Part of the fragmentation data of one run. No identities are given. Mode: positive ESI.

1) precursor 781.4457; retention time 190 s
data = {
    155.0814: 0.06,
    169.1335: 0.05,
    197.1281: 0.08,
    212.1031: 0.06,
    341.1454: 0.28,
    472.2402: 1.00,
    473.2438: 0.13,
    585.3246: 0.08,
    682.3770: 0.05,
    781.4451: 0.27
}

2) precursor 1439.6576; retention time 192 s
data = {
    235.1942: 0.05,
    440.2234: 0.08,
    512.2087: 0.19,
    533.2329: 0.09,
    809.8123: 0.05,
    890.3912: 0.06,
    1065.9548: 0.05,
    1409.2048: 0.06,
    1421.6440: 0.07,
    1439.6553: 1.00
}

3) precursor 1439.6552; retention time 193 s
data = {
    138.0550: 0.06,
    366.2999: 0.06,
    395.7927: 0.06,
    512.2108: 0.15,
    520.5458: 0.07,
    533.2372: 0.07,
    955.2118: 0.07,
    1077.4777: 0.06,
    1182.0900: 0.07,
    1439.6517: 1.00
}

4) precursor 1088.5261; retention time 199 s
data = {
    120.0808: 0.10,
    204.0978: 0.07,
    213.0870: 0.08,
    270.1086: 0.07,
    346.1399: 0.17,
    364.1504: 0.13,
    398.1673: 0.15,
    416.1776: 1.00,
    417.1801: 0.08,
    626.3146: 0.38
}

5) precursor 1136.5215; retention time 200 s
data = {
    284.1240: 0.73,
    369.2134: 0.31,
    397.2081: 0.81,
    468.2822: 0.15,
    496.2768: 0.41,
    610.3199: 0.17,
    625.3201: 0.22,
    825.4353: 1.00,
    826.4368: 0.19,
    923.4102: 0.22
}

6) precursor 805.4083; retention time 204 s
data = {
    181.0971: 0.10,
    199.1077: 0.10,
    214.1186: 0.10,
    296.1241: 1.00,
    314.1346: 0.50,
    391.1977: 0.18,
    399.2240: 0.12,
    409.2081: 0.60,
    427.2188: 0.26,
    526.2869: 0.22
}

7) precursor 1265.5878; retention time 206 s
data = {
    245.7687: 0.02,
    359.1721: 0.04,
    472.6666: 0.03,
    512.2103: 0.15,
    610.0240: 0.03,
    706.1847: 0.03,
    775.6171: 0.03,
    890.3993: 0.03,
    1225.3865: 0.03,
    1265.5917: 1.00
}

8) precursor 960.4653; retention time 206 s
data = {
    120.0808: 0.11,
    183.1491: 0.06,
    213.0872: 0.08,
    288.1190: 1.00,
    289.1224: 0.05,
    326.1713: 0.05,
    346.1399: 0.25,
    364.1506: 0.15,
    463.2180: 0.05,
    498.2559: 0.17
}

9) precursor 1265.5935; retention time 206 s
data = {
    204.0872: 0.04,
    512.2106: 0.15,
    541.0577: 0.03,
    571.0087: 0.03,
    598.5720: 0.04,
    645.3196: 0.03,
    905.8034: 0.04,
    1122.8967: 0.03,
    1152.7406: 0.04,
    1265.5914: 1.00
}

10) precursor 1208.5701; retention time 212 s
data = {
    283.1407: 0.04,
    397.1834: 0.03,
    415.1947: 0.02,
    512.2093: 0.16,
    879.4327: 0.03,
    890.3993: 0.03,
    907.4296: 0.04,
    968.4936: 0.03,
    1022.4942: 0.04,
    1208.5688: 1.00
}

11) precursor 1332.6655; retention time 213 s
data = {
    201.1233: 0.15,
    270.1086: 0.81,
    277.1186: 0.24,
    355.1983: 0.34,
    383.1929: 0.81,
    392.1450: 0.55,
    454.2658: 0.33,
    482.2611: 1.00,
    581.3299: 0.63,
    700.3873: 0.62
}

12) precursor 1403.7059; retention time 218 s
data = {
    191.1179: 0.22,
    270.1085: 0.71,
    355.1976: 0.43,
    383.1926: 0.73,
    454.2663: 0.22,
    463.1826: 0.25,
    482.2611: 1.00,
    576.2667: 0.26,
    581.3296: 0.60,
    700.3880: 0.84
}

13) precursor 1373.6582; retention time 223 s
data = {
    167.0814: 0.15,
    212.1031: 0.40,
    229.1548: 1.00,
    440.2502: 0.39,
    516.2070: 0.14,
    534.2194: 0.34,
    647.3033: 0.09,
    730.3391: 0.09,
    916.4005: 0.11,
    934.4186: 0.11
}

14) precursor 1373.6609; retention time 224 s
data = {
    167.0816: 0.18,
    212.1031: 0.36,
    229.1547: 1.00,
    419.1927: 0.08,
    440.2507: 0.37,
    534.2192: 0.33,
    553.3340: 0.09,
    821.3293: 0.10,
    916.4013: 0.11,
    934.4132: 0.14
}

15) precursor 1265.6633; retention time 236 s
data = {
    145.0971: 0.36,
    169.0971: 0.32,
    213.0868: 0.37,
    298.1398: 0.55,
    326.1713: 0.30,
    381.1770: 1.00,
    411.2240: 0.66,
    542.3186: 0.75,
    593.2571: 0.32,
    706.3398: 0.38
}

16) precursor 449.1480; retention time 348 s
data = {
    109.0647: 0.06,
    115.0754: 0.06,
    123.0804: 0.10,
    260.9926: 0.08,
    337.0236: 0.69,
    338.0267: 0.07,
    393.0862: 1.00,
    394.0899: 0.13,
    409.1622: 0.41,
    449.1487: 0.10
}

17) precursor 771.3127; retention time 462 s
data = {
    123.0413: 0.02,
    145.0973: 0.03,
    339.2644: 0.06,
    387.0512: 0.55,
    388.0538: 0.05,
    415.0460: 0.10,
    433.0568: 1.00,
    434.0596: 0.09,
    771.3137: 0.24
}

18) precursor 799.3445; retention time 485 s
data = {
    145.0971: 0.03,
    367.2955: 0.04,
    387.0511: 0.52,
    388.0541: 0.04,
    415.0460: 0.08,
    433.0567: 1.00,
    434.0594: 0.10,
    799.3448: 0.27
}

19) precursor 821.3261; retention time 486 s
data = {
    101.0597: 0.02,
    123.0415: 0.04,
    123.0804: 0.02,
    197.0782: 0.02,
    373.2825: 0.04,
    389.2779: 0.05,
    407.2887: 0.02,
    455.0389: 0.19,
    775.6494: 0.02,
    821.3265: 1.00
}

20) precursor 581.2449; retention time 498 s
data = {
    123.0416: 0.08,
    123.0804: 0.09,
    239.0465: 0.06,
    337.0239: 0.22,
    393.0865: 0.29,
    469.1175: 0.35,
    470.1189: 0.05,
    525.1801: 1.00,
    526.1833: 0.16,
    581.2432: 0.57
}

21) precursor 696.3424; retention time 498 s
data = {
    393.0863: 0.03,
    469.1172: 0.03,
    525.1802: 0.30,
    526.1837: 0.04,
    581.2432: 1.00,
    582.2464: 0.17,
    637.3057: 0.28,
    638.3090: 0.06
}

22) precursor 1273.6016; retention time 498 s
data = {
    393.0864: 0.03,
    469.1180: 0.02,
    525.1804: 0.29,
    526.1835: 0.03,
    581.2432: 1.00,
    582.2468: 0.10,
    637.3058: 0.28,
    638.3096: 0.04
}

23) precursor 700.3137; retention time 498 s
data = {
    659.2877: 1.00,
    660.2908: 0.21,
    700.3141: 0.16
}

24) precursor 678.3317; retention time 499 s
data = {
    337.0238: 0.03,
    393.0864: 0.05,
    469.1181: 0.04,
    525.1803: 0.38,
    526.1835: 0.06,
    581.2432: 1.00,
    582.2465: 0.19,
    637.3057: 0.19,
    638.3096: 0.04
}

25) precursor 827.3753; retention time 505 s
data = {
    123.0415: 0.02,
    127.0864: 0.02,
    145.0972: 0.03,
    387.0513: 0.53,
    388.0544: 0.04,
    395.3275: 0.03,
    415.0459: 0.09,
    433.0568: 1.00,
    434.0601: 0.09,
    827.3757: 0.28
}

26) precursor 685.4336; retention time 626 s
data = {
    123.0414: 0.09,
    181.0838: 0.11,
    209.0784: 0.05,
    244.8961: 0.05,
    285.1093: 0.06,
    314.9719: 0.07,
    544.8420: 0.05,
    561.2786: 0.05,
    571.8329: 0.05,
    685.4356: 1.00
}

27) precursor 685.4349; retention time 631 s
data = {
    123.0416: 0.17,
    137.0572: 0.07,
    209.0788: 0.06,
    314.9550: 0.08,
    314.9835: 0.07,
    314.9998: 0.10,
    315.0173: 0.09,
    315.0372: 0.10,
    315.0570: 0.09,
    685.4357: 1.00
}

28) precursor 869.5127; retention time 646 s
data = {
    158.9641: 0.04,
    226.9516: 0.14,
    240.9671: 0.09,
    256.9411: 0.04,
    256.9618: 0.05,
    286.9904: 1.00,
    305.0011: 0.04,
    328.0166: 0.03,
    593.5502: 0.07,
    869.5131: 0.28
}

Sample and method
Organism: Streptomyces sp.
Acquired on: Q Exactive
Method: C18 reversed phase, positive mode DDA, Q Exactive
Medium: ISP-2 agar
Time: 14 days
Extract: methanol
Material: culture extract
Study: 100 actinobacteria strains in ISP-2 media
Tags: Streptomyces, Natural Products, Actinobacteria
